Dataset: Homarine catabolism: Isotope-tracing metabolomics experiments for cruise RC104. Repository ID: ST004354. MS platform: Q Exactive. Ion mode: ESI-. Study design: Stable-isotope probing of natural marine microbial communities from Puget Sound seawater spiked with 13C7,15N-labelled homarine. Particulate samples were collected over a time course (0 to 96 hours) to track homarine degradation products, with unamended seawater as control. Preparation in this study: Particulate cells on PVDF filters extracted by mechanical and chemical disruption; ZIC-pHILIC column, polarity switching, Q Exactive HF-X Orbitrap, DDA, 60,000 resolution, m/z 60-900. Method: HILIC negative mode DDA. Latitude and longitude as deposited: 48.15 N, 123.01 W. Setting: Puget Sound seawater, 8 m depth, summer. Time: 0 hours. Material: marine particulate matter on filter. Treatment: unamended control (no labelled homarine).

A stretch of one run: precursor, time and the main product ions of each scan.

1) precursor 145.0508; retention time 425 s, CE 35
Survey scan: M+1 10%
{"ms2": [[145.051, 431], [118.040, 1000], [100.925, 80], [78.951, 59], [77.013, 66], [76.026, 51], [65.013, 73], [64.018, 77]]}

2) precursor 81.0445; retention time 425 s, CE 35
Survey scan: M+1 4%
{"ms2": [[81.045, 1000], [65.013, 204], [64.018, 58]]}

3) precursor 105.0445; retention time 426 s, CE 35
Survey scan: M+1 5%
{"ms2": [[105.045, 1000], [101.924, 18], [87.924, 57], [78.034, 22], [65.013, 68], [64.018, 281], [59.995, 52]]}

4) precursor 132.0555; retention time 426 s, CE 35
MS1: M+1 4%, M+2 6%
{"ms2": [[132.056, 855], [105.045, 283], [93.000, 70], [91.029, 1000], [90.017, 42], [81.045, 226], [77.013, 50], [67.029, 667], [65.013, 128], [64.018, 61]]}

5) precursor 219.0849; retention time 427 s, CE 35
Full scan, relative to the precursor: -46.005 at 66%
{"ms2": [[120.004, 730], [83.097, 734], [76.089, 777], [73.916, 717], [61.987, 1000]]}

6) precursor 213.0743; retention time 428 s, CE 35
{"ms2": [[213.078, 1000], [149.115, 125], [147.100, 70], [142.004, 43], [141.000, 37], [136.043, 28], [93.053, 32], [92.049, 28], [64.969, 209], [63.961, 104]]}

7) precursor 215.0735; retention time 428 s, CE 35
{"ms2": [[215.074, 1000], [149.115, 120], [147.100, 83], [144.008, 52], [144.000, 45], [142.996, 35], [93.053, 42], [92.049, 31], [66.965, 207], [65.957, 106]]}

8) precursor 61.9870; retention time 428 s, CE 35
{"ms2": [[61.995, 184], [61.987, 1000]]}

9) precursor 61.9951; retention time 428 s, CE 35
{"ms2": [[61.995, 190], [61.987, 1000]]}

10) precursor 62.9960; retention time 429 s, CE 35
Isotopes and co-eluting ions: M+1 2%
{"ms2": [[62.996, 1000], [60.992, 6]]}

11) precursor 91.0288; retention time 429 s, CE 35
{"ms2": [[91.029, 1000], [75.961, 33], [74.990, 182], [65.013, 19], [64.018, 60], [59.966, 15], [59.013, 12], [50.002, 237]]}

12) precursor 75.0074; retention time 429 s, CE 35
{"ms2": [[75.007, 1000], [72.992, 53], [59.966, 210]]}

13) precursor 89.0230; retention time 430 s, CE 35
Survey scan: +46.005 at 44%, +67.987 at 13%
{"ms2": [[89.023, 1000], [71.012, 34], [63.895, 27], [59.012, 29]]}

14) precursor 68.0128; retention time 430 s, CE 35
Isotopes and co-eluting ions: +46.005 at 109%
{"ms2": [[68.013, 1000], [65.997, 27], [62.013, 12], [54.320, 13], [52.605, 11], [50.497, 11], [50.002, 364]]}

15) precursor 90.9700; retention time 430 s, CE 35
{"ms2": [[90.970, 1000], [75.961, 82], [74.990, 562], [65.013, 32], [64.018, 130], [60.063, 29], [59.966, 70], [50.953, 27], [50.002, 652]]}

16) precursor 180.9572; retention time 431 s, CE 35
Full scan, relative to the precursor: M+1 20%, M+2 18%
{"ms2": [[180.957, 28], [158.975, 145], [140.964, 413], [95.975, 32], [80.915, 38], [74.993, 1000]]}

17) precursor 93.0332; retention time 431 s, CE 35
{"ms2": [[93.033, 1000], [75.988, 7], [75.961, 9], [74.990, 21], [73.010, 41], [66.034, 11], [66.017, 10], [65.997, 29], [65.038, 23], [65.013, 59]]}

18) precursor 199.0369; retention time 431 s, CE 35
{"ms2": [[199.037, 590], [172.976, 55], [171.006, 100], [152.995, 113], [132.983, 64], [125.000, 1000], [78.958, 918], [74.993, 56]]}

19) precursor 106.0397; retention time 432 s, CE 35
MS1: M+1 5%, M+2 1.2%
{"ms2": [[106.040, 1000], [65.013, 143], [64.018, 111], [59.995, 40]]}

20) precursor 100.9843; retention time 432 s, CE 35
{"ms2": [[74.993, 1000], [60.992, 304], [58.029, 272], [56.995, 415], [53.983, 125]]}

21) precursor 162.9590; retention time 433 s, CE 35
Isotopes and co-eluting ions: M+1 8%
{"ms2": [[162.959, 83], [140.977, 280], [136.050, 115], [122.966, 350], [121.051, 516], [121.039, 79], [95.060, 72], [82.040, 151], [61.987, 87], [56.995, 1000]]}

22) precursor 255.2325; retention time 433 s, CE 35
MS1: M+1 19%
{"ms2": [[255.233, 1000]]}

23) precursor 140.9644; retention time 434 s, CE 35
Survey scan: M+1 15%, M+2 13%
{"ms2": [[96.959, 87], [75.993, 21], [74.993, 1000], [63.961, 114], [63.959, 24]]}

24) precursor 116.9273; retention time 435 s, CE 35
{"ms2": [[116.927, 1000], [99.925, 194], [90.009, 27], [73.028, 16], [71.049, 13], [67.053, 6], [60.992, 6]]}

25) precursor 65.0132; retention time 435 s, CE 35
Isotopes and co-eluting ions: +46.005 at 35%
{"ms2": [[65.013, 1000], [64.969, 14], [64.005, 25]]}

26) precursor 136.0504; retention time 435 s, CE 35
{"ms2": [[136.051, 1000], [118.040, 326], [109.039, 378], [96.032, 232], [86.043, 181], [84.088, 175], [65.997, 215], [65.013, 339], [63.961, 267], [61.987, 258]]}

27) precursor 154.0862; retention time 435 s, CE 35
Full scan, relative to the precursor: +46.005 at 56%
{"ms2": [[154.086, 1000], [130.107, 48], [127.076, 67], [112.050, 94], [110.060, 64], [72.877, 43], [67.084, 40], [64.916, 39], [62.916, 43]]}

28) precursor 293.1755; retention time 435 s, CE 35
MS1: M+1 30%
{"ms2": [[293.177, 234], [236.105, 744], [221.154, 1000], [220.147, 425], [192.115, 49], [190.238, 25], [183.932, 25], [146.965, 53], [71.013, 57], [61.987, 61]]}

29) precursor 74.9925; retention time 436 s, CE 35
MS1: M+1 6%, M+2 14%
{"ms2": [[74.993, 1000], [64.032, 6], [62.055, 6], [59.966, 26]]}

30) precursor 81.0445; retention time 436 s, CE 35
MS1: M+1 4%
{"ms2": [[81.045, 1000], [76.993, 6], [65.957, 8], [65.013, 177], [64.018, 57], [59.058, 5]]}
